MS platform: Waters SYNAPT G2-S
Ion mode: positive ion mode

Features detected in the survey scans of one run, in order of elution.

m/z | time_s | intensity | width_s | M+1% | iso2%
167.154 | 1091 | 4.5e2 | 1 | - | -
111.092 | 1093 | 4.0e2 | 2 | - | -
331.216 | 1096 | 3.1e2 | 2 | - | -
347.289 | 1098 | 3.4e2 | 7 | - | -
291.135 | 1098 | 3.2e2 | 1 | - | -
366.259 | 1099 | 5.7e2 | 1 | - | -
111.092 | 1099 | 3.0e2 | 3 | - | -
344.300 | 1099 | 5.1e2 | 1 | - | -
111.092 | 1102 | 3.8e2 | 1 | - | -
366.264 | 1103 | 3.3e2 | 2 | - | -
85.029 | 1104 | 6.7e2 | 10 | - | -
491.277 | 1104 | 5.6e2 | 3 | - | -
170.129 | 1107 | 4.0e2 | 5 | - | -
344.302 | 1107 | 4.9e2 | 4 | - | -
279.093 | 1109 | 3.1e2 | 3 | - | -
291.136 | 1113 | 3.6e2 | 2 | - | -
158.996 | 1113 | 6.9e2 | 2 | - | -
347.287 | 1113 | 3.1e2 | 4 | - | -
345.282 | 1114 | 1.5e4 | 97 | - | -
307.187 | 1114 | 3.6e2 | 2 | - | -
446.265 | 1116 | 3.4e2 | 2 | - | -
344.256 | 1116 | 3.1e2 | 1 | - | -
331.215 | 1116 | 3.3e2 | 2 | - | -
170.129 | 1116 | 3.2e2 | 2 | - | -
346.285 | 1117 | 2.2e3 | 53 | - | -
167.154 | 1117 | 3.9e2 | 2 | - | -
344.279 | 1118 | 8.1e4 | 96 | - | -
285.205 | 1118 | 1.3e3 | 34 | - | -
111.092 | 1118 | 4.3e2 | 2 | - | -
331.213 | 1119 | 3.1e2 | 2 | - | -
286.210 | 1120 | 3.1e2 | 2 | - | -
491.277 | 1120 | 6.4e2 | 3 | - | -
85.029 | 1122 | 6.1e2 | 4 | - | -
491.281 | 1122 | 6.3e2 | 2 | - | -
291.137 | 1125 | 3.5e2 | 2 | - | -
344.303 | 1128 | 5.2e2 | 4 | - | -
491.277 | 1128 | 4.1e2 | 5 | - | -
307.187 | 1133 | 3.0e2 | 8 | - | -
447.251 | 1134 | 7.3e2 | 1 | - | -
167.154 | 1134 | 3.9e2 | 1 | - | -
